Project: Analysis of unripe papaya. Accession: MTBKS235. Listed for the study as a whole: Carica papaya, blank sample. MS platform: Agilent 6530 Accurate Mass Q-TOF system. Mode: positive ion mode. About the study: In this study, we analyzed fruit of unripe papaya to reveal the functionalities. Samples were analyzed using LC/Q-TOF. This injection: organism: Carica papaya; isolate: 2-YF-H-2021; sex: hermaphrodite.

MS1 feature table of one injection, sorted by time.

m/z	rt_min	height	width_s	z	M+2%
330.262	26.72	1.4e3	4	-	-
318.297	26.81	1.8e3	5	-	-
171.147	26.82	1.5e3	44	-	-
158.151	26.86	1.2e3	12	-	-
240.128	26.86	1.2e3	10	-	-
228.195	26.88	1.7e3	4	-	-
415.207	26.91	1.7e3	5	1	-
97.968	26.91	1.2e3	2	-	-
59.051	26.93	1.4e3	22	-	-
182.966	26.94	1.3e3	6	-	-
404.206	27.00	1.3e3	2	-	-
223.986	27.01	2.3e3	8	-	-
418.220	27.02	1.9e3	5	1	-
425.132	27.04	1.6e3	9	1	-
152.035	27.04	1.2e3	5	-	-
404.202	27.05	1.7e3	4	-	-
418.227	27.06	1.5e3	1	-	-
388.177	27.07	1.2e3	3	-	-
240.130	27.09	1.2e3	8	-	-
128.022	27.10	1.2e3	4	-	-
117.092	27.10	1.2e3	3	-	-
168.048	27.13	2.6e3	167	-	-
249.184	27.17	1.6e3	7	-	-
230.245	27.17	1.2e3	6	-	-
328.006	27.20	1.4e3	2	-	-
330.006	27.20	1.3e3	9	-	-
640.341	27.20	1.2e3	7	-	-
250.996	27.22	2.1e3	2	-	-
228.192	27.22	1.8e3	20	-	-
252.995	27.23	1.6e3	7	-	-
258.276	27.24	3.0e3	5	1	-
250.998	27.24	2.4e3	6	-	-
182.966	27.24	1.2e3	3	-	-
328.008	27.24	1.5e3	3	-	-
164.076	27.25	1.2e3	2	-	-
240.130	27.27	1.4e3	7	-	-
250.997	27.32	1.5e3	2	-	-
112.005	27.34	1.8e3	19	-	-
330.996	27.37	1.6e3	2	-	-
59.050	27.37	1.2e3	1	-	-
